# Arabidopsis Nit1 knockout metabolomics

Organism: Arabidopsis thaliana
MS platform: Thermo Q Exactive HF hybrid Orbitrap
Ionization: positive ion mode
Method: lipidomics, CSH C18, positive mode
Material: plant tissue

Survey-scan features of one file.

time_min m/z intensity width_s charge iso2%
11.16 935.8055 5.1e6 6 1 23
11.16 909.7879 2.2e6 4 1 20
11.16 878.8187 1.7e6 3 1 17
11.16 681.6349 1.4e6 3 1 16
11.16 191.0707 1.2e6 6 - -
11.16 1000.9284 9.4e5 4 1 22
11.18 163.1331 1.9e6 34 - -
11.18 1026.9430 6.3e5 4 1 30
11.18 808.5504 1.6e6 5 - -
11.18 404.7785 1.4e6 5 - -
11.18 1000.8501 9.4e5 4 1 39
11.18 352.2489 5.5e5 66 - -
11.18 129.1025 5.4e5 47 - -
11.20 961.8211 4.6e6 5 1 27
11.20 141.0006 4.5e6 38 1 -
11.21 405.2803 8.8e5 4 2 -
11.21 809.5538 9.0e5 5 - -
11.21 984.8894 6.1e5 7 - -
11.23 214.1022 1.5e6 26 - -
11.23 858.8080 1.9e6 5 1 26
11.23 214.1057 6.1e5 12 - -
11.25 214.0743 7.4e5 16 - -
11.26 987.8380 7.0e5 5 1 -
11.26 884.8236 6.7e5 5 - -
11.26 982.8814 2.0e6 5 1 -
11.27 915.7947 4.2e6 5 1 -
11.27 613.5719 2.4e6 4 1 13
11.27 728.6415 7.5e5 4 - -
11.27 931.7693 4.8e5 4 1 34
11.28 630.5984 7.9e5 4 1 20
11.28 424.7944 6.1e5 6 2 -
11.28 722.6828 3.0e6 4 1 15
11.29 1006.8968 1.8e6 4 1 -
11.29 727.6380 1.4e6 4 - -
11.30 214.1022 1.5e6 13 - -
11.31 846.8080 4.8e6 3 1 20
11.31 851.7631 7.4e5 3 1 31
11.31 1008.9024 6.5e5 4 1 -
11.31 551.5560 6.3e5 3 1 -
11.31 411.7862 6.1e5 3 2 -
11.33 413.8020 8.7e5 5 2 -
11.35 413.2669 2.8e6 15 1 -
11.35 216.9231 8.4e5 48 - -
11.35 323.1971 5.5e5 11 - -
11.35 925.8550 5.4e5 7 - -
11.35 279.1776 5.2e5 138 - -
11.35 209.0812 1.7e6 7 - -
11.36 858.8080 1.6e6 5 1 25
11.38 903.7944 2.4e6 4 1 23
11.38 279.1416 5.6e5 120 - -
11.38 214.0804 1.8e6 56 - -
11.38 163.1331 1.8e6 21 - -
11.38 236.0731 1.5e6 47 1 -
11.40 924.8547 6.2e5 7 - -
11.40 915.7944 2.9e6 3 1 24
11.40 131.1626 2.8e6 14 - -
11.40 613.5717 1.2e6 3 1 8
11.43 784.5501 3.2e6 4 1 12
11.43 392.7785 2.5e6 4 2 -
11.43 546.5124 1.3e6 4 1 -
11.43 872.8234 6.2e5 6 1 16
11.43 545.5092 2.1e6 4 - -
11.43 846.8077 1.9e6 4 1 19
11.43 950.8729 7.9e5 4 1 29
11.43 851.7627 6.9e5 3 1 14
11.48 698.6613 2.5e6 4 1 13
11.48 477.4464 5.0e5 4 1 -
11.48 1039.8003 4.9e5 3 1 61
11.49 425.8020 1.2e6 6 2 -
11.49 367.2679 1.1e6 97 - -
11.49 1004.9072 1.0e6 5 1 20
11.49 244.2169 1.0e6 4 2 -
11.49 997.8158 9.2e5 6 1 32
11.49 1003.8972 9.1e5 5 - -
11.49 244.4677 7.8e5 4 - -
11.49 244.2250 5.8e5 4 1 -
11.49 341.3210 4.9e5 3 - -
11.50 214.1057 7.1e5 5 - -
11.51 932.8658 5.1e6 5 1 -
11.52 150.0269 4.5e6 6 - -
11.52 214.1017 1.4e6 8 - -
11.52 132.1385 6.7e5 141 - -
11.53 984.8975 3.3e6 4 1 33
11.53 937.8211 1.2e6 5 1 19
11.53 906.8497 1.1e6 4 1 28
11.53 934.8724 1.1e6 5 1 -
11.54 963.8368 2.1e6 7 1 24
11.54 989.8530 8.3e5 4 1 -
11.57 323.1970 5.7e5 7 - -
11.58 397.3834 5.4e5 5 - -
11.59 214.1057 5.3e5 5 - -
11.60 917.8098 1.2e6 4 1 27
11.61 613.5717 3.1e6 4 1 14
11.61 891.7940 2.3e6 3 1 25
11.61 380.2800 9.8e5 117 1 -
11.61 404.7784 8.7e5 3 2 -
11.61 853.7783 6.1e5 3 1 -
11.62 1059.0009 8.8e5 4 1 -
11.63 214.1021 1.3e6 3 - -
11.63 630.5984 1.1e6 3 1 -
11.63 551.5556 1.1e6 4 - -
11.63 808.5501 8.9e5 6 1 -
11.63 1034.9272 5.4e5 2 1 -
11.63 1016.9174 5.0e6 4 1 27
11.63 752.7267 6.2e5 6 - -
11.63 794.7758 5.5e5 2 - -
11.65 219.2111 2.0e6 5 - -
11.65 189.1640 1.6e6 5 1 -
11.65 205.1955 1.1e6 5 - -
11.65 145.1014 5.1e5 6 - -
11.66 161.1326 5.3e6 5 - -
11.66 147.1170 3.7e6 5 - -
11.66 257.2266 2.7e6 5 - -
11.66 149.1327 2.1e6 5 1 -
11.66 370.3279 2.1e6 5 - -
11.66 259.2424 1.9e6 5 - -
11.66 287.2738 1.7e6 4 1 -
11.66 273.2579 1.3e6 5 - -
11.66 181.4269 1.2e6 5 - -
11.66 215.1798 1.2e6 3 - -
11.66 285.2580 1.1e6 5 1 -
11.66 299.2737 7.0e5 2 - -
11.66 201.1641 6.8e5 6 - -
11.66 737.6964 6.5e5 3 - -
11.66 261.2583 5.9e5 4 - -
11.66 738.7018 5.3e5 4 - -
11.66 360.8250 4.8e5 6 - -
11.67 175.1484 3.2e6 5 1 -
11.67 304.2125 7.6e5 7 - -
11.68 370.3439 3.7e6 3 - -
11.68 135.1170 3.0e6 5 - -
11.68 229.1955 1.6e6 4 - -
11.68 217.1953 1.3e6 6 - -
11.68 360.8304 1.2e6 4 - -
11.68 245.2268 8.4e5 4 - -
11.68 163.1483 8.1e5 3 - -
11.68 193.1955 6.0e5 5 - -
11.68 243.2111 4.3e6 5 1 -
11.68 181.1710 3.5e6 5 2 -
11.68 707.6722 2.6e6 4 1 12
11.68 181.1762 2.1e6 5 2 -
11.68 181.4218 1.9e6 5 - -
11.68 386.3784 1.8e6 5 1 -
11.68 233.2268 1.6e6 3 - -
11.68 938.8708 1.3e6 6 - -
11.68 313.2894 1.2e6 5 - -
11.68 247.2423 1.1e6 4 - -
11.68 745.6279 1.0e6 5 1 -
11.68 751.7086 8.4e5 5 - -
11.68 162.1360 7.6e5 5 - -
11.69 203.1797 2.7e6 4 - -
11.69 133.1014 1.4e6 4 - -
11.69 939.8727 1.2e6 4 - -
11.69 378.1837 8.9e5 4 - -
11.69 301.2894 7.5e5 4 - -
11.69 271.2424 7.4e5 3 - -
11.69 813.5844 5.9e5 3 - -
11.69 367.3366 5.9e5 2 - -
11.69 447.3476 5.7e5 4 - -
11.69 187.1484 5.3e5 3 - -
11.69 258.2301 5.0e5 4 - -
11.70 393.2915 6.1e5 7 - -
11.71 812.5812 1.0e6 4 - -
11.71 413.8016 5.7e5 2 2 -
11.72 163.1331 1.8e6 14 - -
11.72 406.7941 6.9e5 3 - -
11.72 912.8548 4.6e6 3 1 -
11.72 836.8234 2.4e6 3 1 19
11.72 613.5719 1.5e6 3 1 10
11.73 891.7939 8.8e5 3 1 -
11.75 931.8257 1.6e6 3 1 -
11.75 599.5560 7.1e5 4 - -
11.75 957.8412 6.4e5 3 1 -
11.75 531.4935 6.3e5 3 - -
11.75 889.8505 5.8e5 3 - -
11.75 630.5984 5.0e5 2 1 -
11.75 214.1465 4.8e5 5 - -
11.75 244.7210 2.1e6 3 2 -
11.75 1005.9141 1.7e6 4 1 -
11.75 244.9716 1.6e6 3 - -
11.75 999.8297 1.3e6 3 1 -
11.75 244.7290 1.3e6 3 - -
11.75 477.4465 1.0e6 4 1 -
11.75 341.3209 1.0e6 2 - -
11.75 1048.9827 9.8e5 3 1 33
11.75 244.9798 9.5e5 3 - -
11.75 409.3836 9.4e5 4 1 -
11.75 1042.8183 7.6e5 3 1 -
11.75 327.3052 7.4e5 3 1 -
11.75 1041.8147 7.0e5 3 - -
11.75 381.3521 6.1e5 3 1 -
11.76 231.2110 5.4e5 3 - -
11.77 214.1016 1.3e6 9 - -
11.78 129.1024 5.9e5 15 - -
11.79 784.5499 2.3e6 5 1 11
11.79 545.5092 1.2e6 4 1 -
11.79 1004.9177 8.6e5 3 - -
11.80 392.7785 1.2e6 5 2 -
11.80 874.8389 9.4e5 3 1 -
11.80 619.6187 1.6e6 3 1 13
11.81 986.9137 1.6e6 6 1 32
11.81 919.8254 1.3e6 3 1 -
11.81 917.8801 8.3e5 3 1 -
11.82 960.8973 2.4e6 4 1 28
11.82 965.8525 6.6e5 4 - -
11.82 226.9516 5.6e5 14 - -
11.83 214.1057 6.7e5 14 - -
11.84 934.8818 9.0e5 4 1 -
11.84 908.8656 7.9e5 3 1 23
11.84 971.8577 7.5e5 4 1 38
11.84 1012.9280 6.6e5 3 1 -
11.84 324.2173 5.6e5 12 - -
11.85 214.1014 1.2e6 7 - -
11.86 413.2669 2.1e6 6 1 -
11.86 323.1972 5.8e5 6 - -
11.89 850.8390 2.1e6 3 1 22
11.89 163.1331 1.8e6 31 - -
11.89 766.7239 1.8e6 2 1 14
11.89 945.8414 5.3e5 3 1 -
11.89 749.6972 5.0e6 2 1 17
11.89 824.8234 3.4e6 3 1 19
11.89 613.5719 1.5e6 3 1 15
11.89 551.5559 1.3e6 3 1 -
11.89 1071.9598 8.4e5 2 1 -
11.89 261.2324 8.1e5 2 2 -
11.89 261.4831 6.9e5 2 - -
11.89 840.6123 5.9e5 3 1 -
11.89 420.8100 5.8e5 2 2 -
11.94 1127.0637 1.8e6 3 1 47
11.94 279.1529 1.4e6 3 1 -
11.94 812.5810 1.3e6 2 1 -
11.94 369.3522 1.2e6 3 1 -
11.94 406.7942 1.1e6 2 2 -
11.94 784.5497 9.8e5 4 1 -
11.94 951.7968 9.6e5 2 - -
11.95 890.8701 1.2e6 3 1 25
11.95 392.7786 8.2e5 3 2 -
11.96 914.8706 4.0e6 6 1 -
11.96 864.8543 2.5e6 3 1 20
11.96 245.2253 1.3e6 3 2 -
11.96 341.3208 1.3e6 3 1 -
11.96 189.1640 1.2e6 3 - -
11.96 217.1954 1.2e6 3 - -
11.96 327.3051 1.1e6 3 1 -
11.96 409.3833 1.1e6 3 1 -
11.96 259.2423 8.9e5 3 - -
11.96 245.4755 8.1e5 3 - -
11.96 531.4934 7.6e5 4 1 -
11.96 163.1483 6.6e5 3 - -
11.96 203.1797 6.1e5 3 - -
11.96 245.2329 5.2e5 2 - -
11.96 257.2269 5.1e5 2 - -
11.96 975.8308 5.0e5 3 1 -
11.96 1024.9809 4.9e5 3 1 -
11.96 245.4836 4.9e5 3 - -
11.97 619.6187 4.6e6 3 1 15
11.97 238.7209 1.7e6 3 2 -
11.97 477.4463 1.4e6 3 1 -
11.97 238.9717 1.2e6 3 - -
11.97 238.7287 1.0e6 3 - -
11.97 381.3522 8.6e5 3 1 -
11.97 191.1797 8.4e5 3 - -
11.97 395.3679 8.0e5 6 - -
11.97 599.5560 7.3e5 3 1 -
11.97 238.9795 7.0e5 3 - -
11.97 273.2581 6.5e5 4 - -
11.97 285.2581 6.4e5 3 - -
11.97 205.1956 6.0e5 3 - -
11.97 463.4305 5.9e5 3 - -
11.97 231.2110 5.5e5 3 - -
11.97 177.1641 5.4e5 3 - -
11.97 353.3211 5.0e5 3 - -
11.97 636.6457 1.0e6 3 1 -
11.98 1018.2892 8.6e5 2 2 -
11.99 921.8418 1.2e6 3 - -
11.99 922.8444 1.2e6 3 1 -
12.00 545.5093 1.1e6 4 1 -
12.00 988.9290 1.1e6 3 1 32
12.00 962.9140 5.7e5 1 1 -
12.01 1020.9495 3.8e6 2 1 36
12.01 214.1017 1.2e6 4 - -
12.01 868.6450 9.6e5 3 1 10
12.01 434.8255 6.0e5 3 2 -
12.02 1054.7991 2.0e6 2 2 -
12.02 214.0804 1.7e6 40 - -
12.02 904.8852 1.2e6 3 1 -
12.02 1054.2988 9.5e5 2 - -
12.02 1117.0446 7.6e5 3 1 43
12.02 1014.9441 7.2e5 4 1 31
12.02 766.7239 3.3e6 3 1 21
12.02 261.7364 1.3e6 3 2 -
12.02 261.9871 1.0e6 3 - -
12.02 261.7453 6.9e5 3 - -
12.02 261.9961 5.7e5 2 - -
12.03 1073.9787 1.2e6 3 1 33
12.03 1024.8157 7.2e5 3 2 -
12.03 1072.9795 6.3e5 3 - -
12.03 840.6135 5.3e5 3 1 -
12.03 429.3738 5.2e5 5 - -
12.04 968.9183 2.3e6 3 1 25
12.04 687.6819 1.9e6 2 1 12
12.04 878.8705 1.5e6 3 1 35
12.04 902.8706 7.9e5 3 1 -
12.05 1091.8090 5.3e6 2 2 -
12.05 209.0812 2.2e6 6 - -
12.05 1091.3090 2.1e6 2 - -
12.05 191.0707 1.6e6 6 1 -
12.05 413.2670 1.3e6 3 1 -
12.05 852.8551 1.0e6 2 1 -
12.05 551.5562 6.3e5 2 - -
12.06 150.0269 5.3e6 11 - -
12.06 1061.8252 1.6e6 2 2 -
12.06 1035.9665 7.3e5 3 1 -
12.06 397.3838 5.6e5 2 1 -
12.07 1113.0119 3.0e6 2 1 33
12.07 1034.9649 6.2e5 3 - -
12.07 1013.9044 1.8e6 3 1 30
12.08 141.0006 4.6e6 45 - -
12.08 1128.3182 2.2e6 2 2 -
12.08 214.1020 1.4e6 9 - -
12.09 942.9019 4.9e6 3 1 39
12.09 619.6189 4.5e6 2 1 16
12.09 698.6616 2.2e6 3 1 17
12.09 636.6454 1.5e6 2 1 6
12.09 1099.3352 1.3e6 2 2 -
12.09 987.8883 1.2e6 3 1 -
12.09 896.6754 1.2e6 3 1 -
12.09 448.8413 8.9e5 3 2 -
12.09 1101.3340 7.7e5 2 - -
12.09 415.4304 6.0e5 3 - -
12.10 868.6445 6.3e5 3 - -
12.10 897.8419 5.7e5 2 1 -
12.10 1165.3276 3.5e6 2 2 -
12.10 1138.3431 9.0e5 2 - -
12.10 214.1057 5.0e5 5 - -
12.11 409.3836 4.9e5 4 - -
12.12 766.7239 4.2e6 2 1 16
12.12 1027.9202 2.6e6 2 1 34
12.12 1074.9959 2.0e6 2 1 47
12.12 1053.9361 1.9e6 2 1 31
12.12 545.5095 1.1e6 3 1 -
12.12 255.7362 7.3e5 2 - -
12.12 327.3052 6.7e5 4 - -
12.12 930.9014 6.4e5 4 1 -
12.12 395.3679 5.9e5 3 1 -
12.12 255.9870 5.6e5 2 - -
12.12 341.3211 5.1e5 4 - -
12.12 687.6818 2.5e6 2 1 11
12.12 932.9171 1.4e6 2 1 28
12.12 1172.8538 9.5e5 2 2 -
12.12 1175.8503 8.0e5 2 - -
12.12 958.9317 7.9e5 3 1 -
12.12 704.7085 7.7e5 2 1 -
12.12 189.1640 5.6e5 2 - -
12.12 909.9014 5.5e5 2 1 -
12.13 131.1626 3.5e6 10 - -
12.13 989.9051 8.4e5 2 1 -
12.14 535.4308 1.7e6 3 1 -
12.14 462.8572 8.0e5 1 2 -
12.14 924.7058 5.6e5 2 - -
12.15 448.8413 1.0e6 2 2 -
12.15 896.6755 7.4e5 3 1 -
12.15 1062.9956 5.4e5 2 1 46
12.15 817.7610 5.2e5 2 - -
12.15 996.9485 1.3e6 3 1 35
12.15 279.1455 7.5e5 45 - -
12.17 613.5719 1.1e6 3 1 -
12.17 636.6458 9.5e5 3 - -
12.17 543.4935 9.0e5 4 1 -
12.17 619.6187 2.8e6 2 1 -
12.17 681.6346 2.7e6 2 1 17
12.17 445.3683 1.2e6 4 1 -
12.17 698.6618 9.8e5 2 1 -
12.17 1015.9206 7.8e5 2 1 -
12.18 1081.9669 1.2e6 2 1 -
12.18 397.3836 9.5e5 2 1 -
12.18 937.9324 8.1e5 2 1 29
12.18 679.6194 4.8e5 3 1 -
12.19 749.6972 2.9e6 2 1 22
12.19 766.7241 1.2e6 3 1 -
12.19 545.5095 8.0e5 3 - -
12.19 1055.9508 7.1e5 2 1 35
12.20 687.6818 2.9e6 2 1 15
12.20 704.7080 1.0e6 2 1 -
12.20 958.9333 7.3e5 2 1 -
12.20 965.9035 5.7e5 1 1 -
12.20 1117.0429 1.7e6 2 1 43
12.21 1091.0273 2.2e6 2 1 36
12.23 1065.0123 1.9e6 2 1 -
12.23 214.0743 7.5e5 34 - -
12.23 998.9648 4.5e6 3 1 35
12.23 974.9647 6.7e5 2 1 -
12.24 948.9488 1.6e6 2 1 25
12.24 1105.0430 1.7e6 2 1 -
12.25 1079.0276 5.0e6 2 1 35
12.25 1014.9961 3.9e6 2 1 32
12.25 687.6817 7.4e5 2 1 -
12.26 988.9804 2.4e6 2 1 22
12.26 1145.0734 6.6e5 2 1 61
12.27 150.0269 5.0e6 3 - -
